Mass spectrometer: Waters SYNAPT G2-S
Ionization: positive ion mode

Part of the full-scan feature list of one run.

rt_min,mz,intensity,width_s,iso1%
6.00,985.802,8.1e4,14,-
6.00,985.857,7.9e4,11,-
6.00,1100.311,7.7e4,8,-
6.00,1100.240,7.6e4,5,-
6.00,1100.995,6.2e4,7,-
6.00,986.017,5.1e4,13,-
6.00,1169.815,4.7e4,7,66
6.00,1102.074,3.7e4,10,-
6.00,1039.080,2.6e4,7,-
6.00,1165.325,2.5e4,3,-
6.00,1168.144,2.5e4,10,-
6.00,1166.952,1.9e4,8,-
6.00,1168.389,1.7e4,3,-
6.02,1169.202,9.2e4,12,-
6.02,1100.718,9.1e4,12,-
6.02,1100.897,5.4e4,13,-
6.02,1102.012,4.3e4,12,-
6.02,1098.676,2.2e4,6,-
6.02,1167.013,1.8e4,8,-
6.03,1101.896,7.4e4,11,-
6.03,1181.782,7.0e4,5,-
6.03,1168.001,3.1e4,7,-
6.03,936.762,2.8e4,12,-
6.05,1170.445,1.3e5,3,-
6.05,1112.425,9.3e4,5,-
6.05,1112.267,5.9e4,4,-
6.05,1170.754,5.3e4,3,-
6.05,995.430,3.7e4,5,-
6.05,1050.737,3.7e4,3,-
6.05,1182.016,2.8e4,4,-
6.07,1181.837,6.2e4,5,-
6.07,1112.586,5.4e4,7,-
6.07,1112.188,5.1e4,7,-
6.07,1181.300,2.1e4,9,-
6.12,1101.691,6.4e4,9,-
6.12,1050.574,3.5e4,8,-
6.12,985.588,2.7e4,7,-
6.12,982.378,2.3e4,8,-
6.12,1040.411,1.8e4,8,-
6.12,985.911,1.2e4,9,-
6.14,1181.898,6.1e4,5,-
6.14,1112.310,5.6e4,6,-
6.14,1098.009,2.9e4,6,-
6.14,1166.320,2.8e4,12,-
6.14,1050.842,2.2e4,8,-
6.14,1097.781,2.1e4,7,-
6.14,1112.605,1.9e4,9,-
6.14,984.951,1.9e4,9,-
6.14,995.227,1.8e4,5,-
6.14,1107.840,1.7e4,7,-
6.14,1101.717,1.7e4,9,-
6.14,1169.642,1.5e4,5,-
6.14,985.696,1.1e4,8,-
6.14,1050.350,8.7e3,9,-
6.15,1101.779,3.0e4,8,-
6.15,1100.832,2.9e4,4,-
6.17,1040.339,5.6e4,7,-
6.17,985.491,2.4e4,8,-
6.17,1039.452,2.3e4,7,-
6.17,1036.565,2.0e4,8,-
6.17,1040.185,1.8e4,8,-
6.17,1050.461,1.4e4,9,-
6.17,982.124,1.3e4,8,-
6.17,985.645,1.1e4,5,-
6.17,1039.299,1.0e4,7,-
6.19,1039.508,1.9e4,8,-
6.19,1166.073,1.9e4,12,-
6.19,1100.236,1.8e4,4,-
6.22,1170.271,3.4e4,9,-
6.22,1169.690,2.2e4,4,-
6.27,218.154,7.1e4,3,-
6.27,1166.249,2.4e4,7,-
6.27,202.123,9.9e3,4,-
6.28,1097.772,2.5e4,5,-
6.28,1101.782,2.4e4,5,-
6.28,1097.722,1.6e4,4,-
6.28,1100.781,1.5e4,5,-
6.28,1040.570,1.3e4,4,-
6.28,1036.733,1.1e4,4,-
6.30,1097.593,2.7e4,6,-
6.30,1097.955,1.4e4,5,-
6.30,982.432,9.9e3,9,-
6.30,1182.205,8.1e3,16,-
6.32,1101.307,3.0e4,6,-
6.32,1101.598,2.1e4,4,-
6.32,1100.667,2.0e4,6,-
6.34,1181.785,2.0e4,5,-
6.35,1040.511,2.5e4,4,-
6.35,1039.507,2.1e4,6,-
6.35,1170.762,1.2e4,12,-
6.35,1169.072,1.1e4,6,-
6.35,1170.324,9.7e3,7,-
6.37,1101.654,1.5e4,7,-
6.37,1097.658,1.4e4,3,-
6.37,982.378,1.0e4,8,-
6.39,1040.235,3.2e4,6,-
6.39,1101.544,2.7e4,6,-
6.39,1101.899,2.2e4,7,-
6.39,1036.791,2.1e4,6,-
6.39,1039.622,1.6e4,6,-
6.39,1112.374,1.3e4,7,-
6.39,1040.397,1.0e4,6,-
6.39,1040.011,1.0e4,7,148
6.40,936.458,2.0e4,5,-
6.40,1100.310,1.8e4,7,-
6.40,1101.421,1.7e4,7,-
6.40,1169.201,1.4e4,6,-
6.40,1101.482,1.2e4,8,-
6.40,1166.079,1.1e4,9,-
6.42,1039.284,3.1e4,8,-
6.42,1039.405,1.5e4,9,74
6.46,1166.257,3.0e4,6,-
6.46,1040.352,2.6e4,7,-
6.46,1170.009,2.6e4,7,-
6.46,985.430,2.1e4,7,-
6.46,1036.619,1.9e4,5,-
6.46,1036.847,1.6e4,5,-
6.46,1039.565,9.9e3,6,-
6.50,1169.948,2.4e4,5,86
6.50,1181.711,8.6e3,8,-
6.57,1037.010,1.4e4,5,-
6.57,1036.732,1.2e4,5,-
6.59,1166.510,1.9e4,8,-
6.59,1169.321,1.2e4,6,110
6.59,1169.066,1.2e4,7,-
6.60,985.006,1.0e4,7,-
6.60,1169.453,8.5e3,6,-
6.62,985.793,2.6e4,8,-
6.62,1101.788,1.5e4,5,-
6.62,982.379,1.1e4,6,-
6.62,1100.892,9.1e3,9,-
6.62,1170.201,8.4e3,6,162
6.62,1101.363,8.1e3,4,-
6.64,1181.771,1.5e4,4,-
6.64,1170.011,1.3e4,7,-
6.64,1169.144,8.9e3,6,-
6.69,1101.954,1.6e4,7,-
6.69,1040.237,1.0e4,4,-
6.69,1101.358,8.6e3,4,-
6.69,1100.551,8.2e3,9,152
6.72,1166.264,9.2e3,5,-
6.77,1101.544,1.1e4,6,-
6.84,943.525,2.9e4,5,-
6.99,240.232,8.5e3,4,-
7.02,346.168,4.1e4,6,17
7.19,376.259,8.7e3,3,19
7.29,230.248,1.3e4,5,13
7.41,453.167,1.2e4,3,-
7.64,354.285,1.5e4,3,19
7.75,304.300,3.7e4,4,20
7.76,258.279,1.7e4,4,17
7.93,478.293,2.9e4,4,23
7.95,520.340,3.1e5,4,24
7.95,542.321,2.5e4,4,-
8.05,332.331,1.3e5,5,22
8.11,365.136,1.2e4,6,22
8.16,332.331,5.1e5,3,21
8.16,437.206,1.0e4,3,-
8.18,402.357,2.4e4,3,26
8.18,489.209,1.4e4,3,-
8.18,505.183,1.2e4,3,-
8.20,496.340,1.7e5,3,22
8.20,335.125,1.8e4,4,-
8.20,351.099,1.2e4,4,-
8.20,644.457,1.1e4,9,31
8.20,688.483,8.4e3,8,34
8.22,517.334,1.4e4,4,27
8.22,600.431,1.3e4,8,31
8.22,556.405,9.4e3,9,30
8.22,495.352,9.0e3,4,-
8.25,284.331,5.8e4,3,19
8.32,522.355,4.8e4,3,25
8.34,326.378,3.4e4,5,-
8.36,482.360,1.4e4,4,-
8.43,360.363,2.7e4,4,26
8.55,360.363,1.1e5,4,24
8.59,430.389,1.7e4,4,28
8.75,556.441,1.2e4,5,29
8.77,524.370,3.0e4,4,26
8.77,468.389,1.7e4,3,24
8.77,512.415,1.2e4,3,-
8.79,363.310,1.6e4,4,-
8.79,407.337,1.1e4,3,25
8.84,269.100,1.3e4,5,-
8.90,388.393,1.1e4,4,30
9.04,526.431,8.1e3,4,29
9.06,377.326,1.0e4,4,21
9.06,421.352,8.7e3,4,27
9.31,726.535,9.2e3,7,42
9.33,682.509,1.1e4,8,38
9.33,391.341,1.0e4,4,24
9.33,638.483,8.5e3,8,39
9.66,601.438,8.0e3,5,25
9.68,579.426,8.1e3,4,-
9.98,429.240,4.5e4,5,22
9.98,413.266,4.5e4,5,24
9.98,393.297,1.8e4,4,24
9.98,409.271,9.2e3,4,-
10.51,457.271,1.2e4,16,28
10.51,441.297,1.2e4,15,29
10.65,870.650,8.1e3,9,48
10.69,826.624,1.0e4,10,49
10.72,509.323,4.5e4,4,26
10.72,493.349,1.8e4,4,29
10.72,327.253,1.0e4,4,19
10.75,782.597,1.1e4,9,49
10.80,738.571,9.7e3,10,45
11.34,550.628,6.7e4,11,36
11.47,663.453,1.4e4,7,44
11.49,685.434,1.0e4,7,49
11.49,701.408,9.0e3,7,48
11.66,537.354,8.5e4,4,27
11.66,521.380,3.5e4,4,27
11.66,516.425,2.1e4,4,32
11.66,355.284,1.4e4,4,23
11.66,1019.772,8.9e3,4,59
13.02,549.412,1.2e4,4,37
13.03,565.386,2.4e4,5,35
13.03,544.456,8.8e3,5,38
13.10,214.918,3.3e4,3,-
13.10,232.890,1.4e4,5,-
13.10,230.890,1.1e4,4,-
13.10,139.988,9.7e3,3,-
13.17,1101.544,1.1e4,7,-
13.17,1097.778,1.0e4,8,-
13.17,1036.791,1.0e4,6,-
13.17,985.539,1.0e4,6,-
13.17,1166.326,9.1e3,7,-
13.17,1097.718,9.0e3,7,-
13.17,984.850,8.9e3,5,50
13.17,1101.365,8.7e3,6,-
13.17,982.433,8.4e3,7,-
13.17,982.171,8.4e3,6,-
13.17,1036.623,8.2e3,7,-
13.17,1039.510,8.2e3,6,92
13.17,1101.422,8.0e3,7,-
13.17,1039.454,7.9e3,6,-
13.20,1097.660,1.1e4,7,-
13.20,1036.734,9.9e3,6,-
13.20,1040.346,9.3e3,6,-
13.20,1101.600,9.0e3,7,-
13.20,1036.680,8.0e3,6,-
13.22,1166.379,2.9e4,5,-
13.22,1166.140,2.7e4,5,-
13.22,1170.076,2.2e4,4,-
13.22,1166.257,1.9e4,6,112
13.22,1170.135,1.8e4,6,-
13.22,1169.447,1.4e4,6,65
13.22,1169.265,1.4e4,6,66
13.22,1169.196,1.4e4,9,48
13.22,1170.574,1.2e4,6,-
13.22,1170.639,1.2e4,6,-
13.23,1100.537,1.8e4,8,-
13.23,1112.135,1.2e4,6,-
13.23,1097.838,1.0e4,8,-
13.23,1100.306,8.0e3,9,-
